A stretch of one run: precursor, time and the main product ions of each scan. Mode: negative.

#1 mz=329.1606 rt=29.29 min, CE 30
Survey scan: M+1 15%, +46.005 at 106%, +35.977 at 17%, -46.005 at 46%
mz=59.014 rel=96
mz=87.009 rel=43
mz=108.906 rel=32
mz=143.072 rel=60
mz=329.163 rel=100

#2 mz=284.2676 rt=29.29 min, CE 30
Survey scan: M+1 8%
mz=59.014 rel=18
mz=68.930 rel=10
mz=98.852 rel=9
mz=137.164 rel=9
mz=188.166 rel=11
mz=284.267 rel=100

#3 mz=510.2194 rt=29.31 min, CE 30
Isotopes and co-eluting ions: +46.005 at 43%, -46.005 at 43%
mz=61.988 rel=100
mz=82.381 rel=22
mz=123.753 rel=19
mz=150.512 rel=22
mz=183.887 rel=21
mz=368.907 rel=21

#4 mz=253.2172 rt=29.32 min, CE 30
mz=209.156 rel=27
mz=253.217 rel=100

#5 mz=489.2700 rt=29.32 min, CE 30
mz=59.014 rel=80
mz=61.988 rel=70
mz=93.056 rel=54
mz=100.934 rel=64
mz=217.265 rel=52
mz=313.151 rel=61
mz=373.920 rel=64
mz=397.427 rel=55
mz=489.275 rel=100

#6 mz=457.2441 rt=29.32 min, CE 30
mz=59.014 rel=84
mz=61.988 rel=100
mz=85.987 rel=38
mz=217.003 rel=54

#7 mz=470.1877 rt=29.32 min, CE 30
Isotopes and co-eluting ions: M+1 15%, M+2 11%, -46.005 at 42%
mz=61.988 rel=100
mz=140.993 rel=22
mz=306.040 rel=19
mz=306.982 rel=17

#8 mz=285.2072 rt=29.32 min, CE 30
mz=59.014 rel=100
mz=87.009 rel=57
mz=92.075 rel=37
mz=170.197 rel=43
mz=285.209 rel=99

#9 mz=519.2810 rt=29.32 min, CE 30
mz=59.014 rel=100
mz=61.988 rel=76
mz=84.925 rel=50
mz=100.934 rel=69
mz=112.963 rel=50
mz=117.968 rel=56
mz=421.908 rel=53
mz=499.517 rel=56

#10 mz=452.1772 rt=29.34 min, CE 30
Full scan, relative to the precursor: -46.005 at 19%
mz=50.949 rel=21
mz=61.988 rel=100
mz=299.160 rel=27
mz=392.012 rel=25

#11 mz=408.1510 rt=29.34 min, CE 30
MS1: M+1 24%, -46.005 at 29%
mz=61.988 rel=100
mz=105.935 rel=29
mz=141.040 rel=26
mz=211.083 rel=25

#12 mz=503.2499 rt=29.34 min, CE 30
mz=59.014 rel=100
mz=61.989 rel=78
mz=158.975 rel=64
mz=350.029 rel=66

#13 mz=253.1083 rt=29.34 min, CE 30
mz=51.322 rel=25
mz=81.772 rel=33
mz=209.156 rel=100

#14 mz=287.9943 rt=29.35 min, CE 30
mz=59.014 rel=100
mz=61.419 rel=9
mz=62.330 rel=9
mz=73.393 rel=10
mz=78.362 rel=10
mz=92.494 rel=9
mz=128.180 rel=10
mz=227.974 rel=13

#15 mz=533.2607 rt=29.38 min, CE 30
mz=59.014 rel=100
mz=61.989 rel=63
mz=95.132 rel=52
mz=99.046 rel=76
mz=100.934 rel=51
mz=373.778 rel=50
mz=378.021 rel=50
mz=420.021 rel=51

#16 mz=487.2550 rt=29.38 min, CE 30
mz=59.014 rel=100
mz=61.988 rel=40
mz=218.003 rel=34
mz=386.930 rel=36
mz=427.235 rel=39

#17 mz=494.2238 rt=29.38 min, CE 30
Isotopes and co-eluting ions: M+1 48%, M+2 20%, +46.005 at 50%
mz=61.988 rel=100
mz=67.889 rel=18
mz=203.873 rel=18
mz=470.360 rel=19

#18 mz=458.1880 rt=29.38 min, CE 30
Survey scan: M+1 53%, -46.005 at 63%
mz=50.825 rel=38
mz=52.466 rel=31
mz=57.297 rel=35
mz=61.988 rel=100
mz=81.624 rel=36
mz=81.727 rel=37
mz=121.095 rel=39
mz=150.719 rel=34
mz=174.109 rel=32

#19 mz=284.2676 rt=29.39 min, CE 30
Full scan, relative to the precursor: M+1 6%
mz=59.014 rel=13
mz=135.142 rel=11
mz=147.812 rel=10
mz=210.012 rel=11
mz=284.268 rel=100

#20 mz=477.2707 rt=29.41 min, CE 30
mz=59.014 rel=100
mz=61.988 rel=58
mz=169.837 rel=25
mz=271.208 rel=34

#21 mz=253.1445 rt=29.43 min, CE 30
mz=209.155 rel=100

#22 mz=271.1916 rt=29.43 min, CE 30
mz=55.962 rel=39
mz=59.014 rel=63
mz=60.939 rel=41
mz=92.032 rel=41
mz=248.017 rel=44
mz=271.193 rel=100

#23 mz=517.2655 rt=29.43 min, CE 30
mz=59.014 rel=94
mz=61.988 rel=100
mz=97.066 rel=50
mz=172.029 rel=46
mz=208.140 rel=43
mz=328.901 rel=48
mz=479.946 rel=46

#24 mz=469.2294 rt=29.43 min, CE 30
mz=59.014 rel=28
mz=61.988 rel=100
mz=167.076 rel=24
mz=346.178 rel=23

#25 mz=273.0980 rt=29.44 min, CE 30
mz=57.035 rel=68
mz=59.014 rel=100
mz=87.009 rel=71
mz=155.201 rel=34
mz=213.076 rel=80
mz=219.769 rel=45
mz=273.100 rel=80

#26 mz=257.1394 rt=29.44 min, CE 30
mz=87.009 rel=45
mz=153.056 rel=32
mz=153.093 rel=41
mz=197.083 rel=37
mz=215.161 rel=32
mz=257.141 rel=100

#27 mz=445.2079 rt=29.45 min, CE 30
mz=59.014 rel=100
mz=73.946 rel=43
mz=79.886 rel=41
mz=95.105 rel=38
mz=327.912 rel=41
mz=329.934 rel=38

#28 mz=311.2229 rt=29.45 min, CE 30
mz=64.187 rel=41
mz=107.655 rel=41
mz=311.223 rel=100

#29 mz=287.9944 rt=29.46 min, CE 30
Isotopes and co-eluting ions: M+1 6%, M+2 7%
mz=59.014 rel=100
mz=102.111 rel=10
mz=227.974 rel=12

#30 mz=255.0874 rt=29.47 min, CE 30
mz=255.197 rel=9
mz=255.233 rel=100
mz=255.259 rel=1

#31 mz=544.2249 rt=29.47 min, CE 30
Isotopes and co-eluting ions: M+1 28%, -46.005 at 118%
mz=61.988 rel=100
mz=68.890 rel=31
mz=94.485 rel=30

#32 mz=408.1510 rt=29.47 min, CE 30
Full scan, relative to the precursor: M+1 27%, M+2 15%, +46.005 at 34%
mz=52.397 rel=21
mz=61.988 rel=100
mz=63.020 rel=24
mz=85.354 rel=21
mz=101.853 rel=22
mz=135.488 rel=22
mz=141.407 rel=30
mz=238.332 rel=22

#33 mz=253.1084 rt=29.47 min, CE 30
mz=61.057 rel=30
mz=62.043 rel=29
mz=101.073 rel=27
mz=118.105 rel=32
mz=209.156 rel=100
mz=242.226 rel=28

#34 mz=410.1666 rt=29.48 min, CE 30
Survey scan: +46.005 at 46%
mz=61.988 rel=100
mz=90.988 rel=63
mz=160.903 rel=62
mz=189.921 rel=63
mz=317.783 rel=62

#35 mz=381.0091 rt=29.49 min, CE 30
mz=61.988 rel=24
mz=76.408 rel=13
mz=217.003 rel=100
mz=258.449 rel=12
mz=276.315 rel=14

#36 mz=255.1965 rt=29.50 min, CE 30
mz=255.125 rel=1
mz=255.162 rel=2
mz=255.197 rel=11
mz=255.233 rel=100
mz=255.260 rel=2

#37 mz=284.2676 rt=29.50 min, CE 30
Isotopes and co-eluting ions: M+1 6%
mz=56.381 rel=8
mz=56.603 rel=8
mz=158.455 rel=10
mz=284.267 rel=100

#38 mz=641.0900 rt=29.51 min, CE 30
mz=94.997 rel=100
mz=113.936 rel=81
mz=158.976 rel=90
mz=172.946 rel=86
mz=173.026 rel=97

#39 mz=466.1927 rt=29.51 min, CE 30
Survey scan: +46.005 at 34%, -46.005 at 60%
mz=54.933 rel=22
mz=61.988 rel=100
mz=293.254 rel=24
mz=322.117 rel=24

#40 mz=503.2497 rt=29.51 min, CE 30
mz=59.014 rel=100
mz=61.988 rel=76
mz=177.031 rel=61
mz=346.164 rel=61

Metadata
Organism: Caenorhabditis elegans
MS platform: Thermo Orbitrap ID-X Tribrid
Material: whole worms (day 1 adults)
Genotype: osm-8(dr170) mutant
Medium: NGM plates with OP50, 51 mM NaCl
Method: negative mode lipidomics, C18
Time: day 1 adult
This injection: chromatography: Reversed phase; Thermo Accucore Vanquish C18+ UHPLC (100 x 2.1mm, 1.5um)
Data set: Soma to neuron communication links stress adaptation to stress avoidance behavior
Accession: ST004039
